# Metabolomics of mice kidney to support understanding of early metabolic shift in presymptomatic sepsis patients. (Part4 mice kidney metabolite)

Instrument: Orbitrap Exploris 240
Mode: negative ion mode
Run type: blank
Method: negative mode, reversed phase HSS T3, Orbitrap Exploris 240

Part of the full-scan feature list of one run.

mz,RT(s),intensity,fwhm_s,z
320.886,3,1.7e5,7,-
167.928,7,2.8e5,14,-
145.931,10,1.9e6,4,-
137.899,10,5.6e5,9,-
215.868,11,1.5e6,13,-
100.934,11,1.0e6,3,-
217.866,11,8.8e5,13,-
127.870,11,8.6e5,13,-
187.874,11,1.7e5,12,-
219.863,11,1.6e5,13,-
123.902,11,1.6e5,35,-
129.867,11,1.5e5,13,-
135.902,12,2.1e6,63,1
133.907,12,1.3e5,62,-
235.926,13,2.6e6,59,1
145.931,14,2.4e6,5,1
656.715,14,2.6e5,15,1
143.935,14,1.6e5,55,-
102.949,15,8.6e5,5,1
304.869,15,2.8e5,34,1
348.859,15,2.6e5,50,-
146.939,15,2.4e6,15,1
190.928,15,1.3e6,16,1
336.859,15,5.1e5,10,1
98.907,15,3.4e5,10,-
511.793,15,2.4e5,14,1
307.856,15,2.4e5,35,-
465.787,15,2.2e5,21,1
144.943,15,1.5e5,14,-
494.790,15,1.5e5,13,1
231.932,16,6.4e5,50,-
187.942,16,5.5e5,51,-
170.941,16,3.0e5,44,-
180.900,16,3.0e5,18,-
344.866,16,2.5e5,19,1
308.864,16,1.7e5,8,-
102.934,16,1.3e5,24,-
145.931,17,2.7e6,19,1
198.936,17,1.0e6,44,-
163.941,17,2.8e5,57,-
233.931,17,1.6e5,59,-
154.947,17,1.6e5,39,-
136.910,18,1.8e5,17,-
136.863,19,4.1e5,20,-
326.830,19,1.8e5,11,-
132.868,20,1.3e6,21,-
134.865,20,1.2e6,19,-
155.874,20,6.3e5,22,-
157.872,20,4.5e5,22,-
461.794,23,1.4e5,35,-
112.986,30,4.8e5,4,-
112.986,32,5.5e5,11,-
116.929,40,2.3e5,11,-
112.986,41,5.9e5,4,-
179.936,44,1.7e5,58,-
137.899,52,6.3e5,38,1
238.875,52,1.3e5,38,-
207.837,52,5.2e5,35,-
205.840,52,5.1e5,32,-
161.850,52,2.0e5,33,-
68.996,55,3.8e5,13,-
225.897,57,2.2e6,46,1
145.931,57,1.9e6,11,-
112.986,57,6.7e5,21,-
123.902,57,1.8e5,28,-
223.902,57,1.5e5,45,-
163.847,58,2.2e5,32,-
209.834,58,1.6e5,32,-
256.955,60,1.5e5,5,-
174.956,60,6.1e6,4,1
146.961,60,1.3e6,4,1
207.931,60,9.3e5,57,-
304.914,60,7.6e5,4,1
320.886,60,3.6e5,4,1
434.872,60,2.2e5,2,-
450.844,61,1.6e5,4,1
197.902,64,7.0e5,50,-
199.899,64,2.4e5,46,-
129.936,64,2.4e5,26,-
100.934,64,2.3e5,5,-
153.913,64,1.9e5,47,-
228.846,66,1.7e5,7,-
197.808,67,2.8e7,4,1
195.811,67,2.3e7,4,1
207.837,67,5.7e6,4,-
205.840,67,5.5e6,4,-
201.802,67,2.7e6,4,-
161.850,67,2.2e6,4,1
209.834,67,2.0e6,4,-
193.816,67,1.3e6,3,-
220.814,67,8.5e5,3,-
165.844,67,8.5e5,4,-
218.817,67,7.5e5,2,-
202.079,67,7.2e5,4,1
116.929,67,3.4e5,28,-
222.811,67,2.6e5,2,-
203.799,67,2.1e5,2,-
211.831,67,2.0e5,4,-
275.824,67,1.7e5,4,-
119.908,67,1.6e5,4,-
273.827,67,1.5e5,4,-
159.855,67,1.4e5,4,-
160.842,67,1.8e6,4,1
164.836,67,6.3e5,4,-
104.035,67,5.3e5,4,-
203.844,67,3.6e5,4,-
177.845,67,3.5e5,4,-
179.842,67,3.3e5,4,-
125.873,68,3.3e6,7,1
215.868,68,2.7e6,9,1
257.819,68,7.1e5,3,-
255.822,68,6.9e5,3,-
219.845,68,5.1e5,4,-
129.867,68,3.9e5,7,-
221.842,68,3.5e5,4,-
219.863,68,3.1e5,9,-
259.816,68,3.1e5,3,-
123.878,68,2.2e5,7,-
228.900,68,2.0e5,3,-
143.884,68,1.5e5,10,-
230.897,68,1.4e5,3,-
251.787,68,1.3e5,3,-
154.062,69,3.9e5,3,-
187.874,69,3.7e5,10,-
189.871,69,2.4e5,11,-
170.871,69,1.6e5,7,-
126.881,69,1.5e5,4,-
213.873,69,1.4e5,10,-
242.887,71,2.9e5,3,-
122.894,71,1.7e5,4,-
187.861,71,1.6e5,5,-
232.859,71,1.3e5,3,-
252.916,72,3.2e5,4,-
116.929,72,2.7e5,6,-
100.934,72,1.7e5,4,-
118.051,72,1.4e5,4,-
173.104,72,1.4e5,2,-
151.077,73,4.5e5,3,-
89.024,73,3.5e5,11,-
205.014,74,3.7e5,3,-
204.018,74,2.5e5,3,-
185.875,74,2.0e5,4,1
105.017,74,1.4e5,3,-
159.008,74,1.4e5,3,-
239.911,74,1.3e5,3,-
129.936,77,3.1e5,13,-
153.913,77,1.9e5,9,-
207.931,78,8.7e5,194,-
174.088,78,4.1e5,4,1
131.083,78,3.7e5,4,-
179.936,78,1.6e5,194,-
199.899,81,2.0e5,167,-
116.929,81,2.5e5,17,-
215.905,82,2.1e5,3,-
217.902,82,1.3e5,3,-
102.949,83,3.4e5,160,-
178.978,83,1.1e6,63,1
112.986,83,9.8e5,65,-
206.973,83,9.5e5,53,-
132.868,83,7.3e5,7,-
215.160,83,6.8e5,3,1
134.865,83,6.4e5,6,-
68.996,83,6.2e5,27,-
155.874,83,4.1e5,7,-
152.120,83,3.3e5,3,1
162.839,83,3.1e5,5,-
157.872,83,2.8e5,7,-
160.842,83,2.7e5,6,1
136.863,83,2.2e5,7,-
136.910,83,1.9e5,5,-
126.881,83,1.8e5,5,-
170.871,83,1.6e5,6,-
239.903,84,1.8e5,14,-
235.926,93,4.0e6,24,1
225.897,93,3.4e6,154,1
145.931,93,3.2e6,26,1
135.902,93,2.8e6,154,-
215.868,93,2.1e6,155,1
125.873,93,1.8e6,156,-
127.870,93,1.2e6,156,-
137.899,93,8.3e5,154,-
100.934,93,7.2e5,3,-
129.936,93,5.4e5,6,-
101.941,93,2.9e5,7,1
163.941,93,2.5e5,188,-
219.863,93,2.3e5,155,-
123.902,93,2.3e5,85,-
233.931,93,2.3e5,13,1
144.923,93,2.1e5,6,1
223.902,93,2.0e5,32,-
143.935,93,2.0e5,13,-
129.867,93,2.0e5,156,-
303.913,93,1.8e5,13,-
133.907,93,1.8e5,57,-
85.947,93,1.7e5,3,-
352.853,93,1.5e5,4,-
252.916,93,1.4e5,11,-
148.879,93,1.3e5,154,-
238.875,93,2.1e5,38,-
293.885,93,1.8e5,38,-
